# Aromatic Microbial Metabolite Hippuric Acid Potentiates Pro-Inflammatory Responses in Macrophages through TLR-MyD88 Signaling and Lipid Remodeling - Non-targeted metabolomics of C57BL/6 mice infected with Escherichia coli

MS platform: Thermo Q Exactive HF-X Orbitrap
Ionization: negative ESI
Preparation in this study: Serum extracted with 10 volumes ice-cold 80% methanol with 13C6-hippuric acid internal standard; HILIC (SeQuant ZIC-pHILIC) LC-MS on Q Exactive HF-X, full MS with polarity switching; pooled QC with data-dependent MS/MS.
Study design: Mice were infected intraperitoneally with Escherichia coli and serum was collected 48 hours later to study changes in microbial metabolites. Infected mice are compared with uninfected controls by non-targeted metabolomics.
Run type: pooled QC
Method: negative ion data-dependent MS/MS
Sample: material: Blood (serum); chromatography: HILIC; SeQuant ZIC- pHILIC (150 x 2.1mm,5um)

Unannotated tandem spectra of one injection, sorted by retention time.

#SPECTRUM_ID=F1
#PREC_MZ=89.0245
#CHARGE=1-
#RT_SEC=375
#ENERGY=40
- 53.273 100
- 70.001 87
- 71.474 95
END

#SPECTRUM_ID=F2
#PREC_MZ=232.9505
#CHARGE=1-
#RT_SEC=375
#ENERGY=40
- 78.919 14
- 80.917 87
- 108.020 9
- 151.026 100
- 154.019 4
- 188.855 5
- 214.914 36
- 228.138 5
END

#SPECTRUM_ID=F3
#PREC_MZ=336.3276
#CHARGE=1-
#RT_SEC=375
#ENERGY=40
- 86.076 8
- 115.921 7
- 274.881 33
- 317.894 8
- 318.889 28
- 336.328 100
END

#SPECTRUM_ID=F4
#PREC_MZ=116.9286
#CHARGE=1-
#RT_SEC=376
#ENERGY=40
- 100.926 100
END

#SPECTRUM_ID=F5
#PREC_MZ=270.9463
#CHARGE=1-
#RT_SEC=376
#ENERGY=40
- 78.919 100
- 114.934 5
END

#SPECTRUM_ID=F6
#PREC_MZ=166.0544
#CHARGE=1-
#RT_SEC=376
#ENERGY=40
- 68.996 100
- 79.957 88
- 80.957 10
END

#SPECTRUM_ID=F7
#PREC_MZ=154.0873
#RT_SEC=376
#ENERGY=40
- 61.988 6
- 66.010 6
- 78.959 21
- 85.004 63
- 88.000 11
- 102.031 6
- 127.026 100
- 150.919 5
- 154.087 69
END

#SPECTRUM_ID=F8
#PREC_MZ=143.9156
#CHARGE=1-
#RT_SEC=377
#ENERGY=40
- 95.001 8
- 99.926 100
- 106.857 9
END

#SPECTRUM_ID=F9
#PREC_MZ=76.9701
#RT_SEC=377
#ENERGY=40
- 59.967 2
- 76.970 100
END

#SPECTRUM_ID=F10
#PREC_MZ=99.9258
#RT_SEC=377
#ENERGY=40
- 58.030 4
- 99.926 100
END

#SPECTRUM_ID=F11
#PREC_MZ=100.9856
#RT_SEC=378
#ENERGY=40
- 56.996 100
- 73.030 73
- 86.863 60
END

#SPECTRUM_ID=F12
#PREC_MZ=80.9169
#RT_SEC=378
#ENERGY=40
- 80.917 100
- 80.965 1
END
